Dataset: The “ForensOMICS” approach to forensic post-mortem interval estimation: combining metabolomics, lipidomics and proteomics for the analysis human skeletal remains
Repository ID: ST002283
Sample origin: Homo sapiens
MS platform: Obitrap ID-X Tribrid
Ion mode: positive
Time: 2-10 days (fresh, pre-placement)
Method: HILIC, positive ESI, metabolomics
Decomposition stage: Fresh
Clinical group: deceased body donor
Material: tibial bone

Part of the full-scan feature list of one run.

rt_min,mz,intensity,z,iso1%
6.01,408.1848,1.4e5,-,-
6.01,231.1444,7.1e4,-,-
6.01,536.8209,5.1e4,-,-
6.02,539.3828,8.3e4,-,-
6.02,325.0374,7.2e4,-,-
6.02,564.0701,5.3e4,-,-
6.02,582.8261,4.7e4,-,-
6.03,174.0132,7.3e4,-,-
6.03,461.2113,4.8e4,-,-
6.03,364.1497,8.6e4,-,-
6.04,478.9738,2.1e5,-,-
6.04,272.1232,1.3e5,-,-
6.04,156.1014,9.1e4,-,-
6.04,294.1051,9.1e4,-,-
6.04,439.2293,8.1e4,-,-
6.04,286.1388,8.0e4,-,-
6.04,270.1440,6.9e4,-,-
6.04,292.1259,6.5e4,-,-
6.04,945.6496,6.4e4,-,-
6.04,626.3965,5.0e4,-,-
6.04,600.3817,4.7e4,-,-
6.04,285.1548,4.6e4,-,-
6.04,700.4255,4.2e4,-,-
6.06,197.0915,6.5e4,-,-
6.07,286.1865,8.9e4,-,-
6.07,209.0947,5.8e4,-,-
6.10,524.7073,5.8e4,-,-
6.11,581.7012,1.5e5,-,-
6.11,844.0824,1.1e5,-,-
6.11,371.2272,8.9e4,-,-
6.11,231.1695,5.6e4,-,-
6.11,627.1003,5.5e4,-,-
6.11,472.2503,5.5e4,-,-
6.11,886.0502,5.0e4,-,-
6.11,525.2862,4.2e4,-,-
6.13,151.0861,1.1e5,-,-
6.13,131.1174,7.9e4,-,-
6.13,112.0819,4.7e4,-,-
6.13,230.1127,4.6e4,-,-
6.13,651.7877,4.6e4,-,-
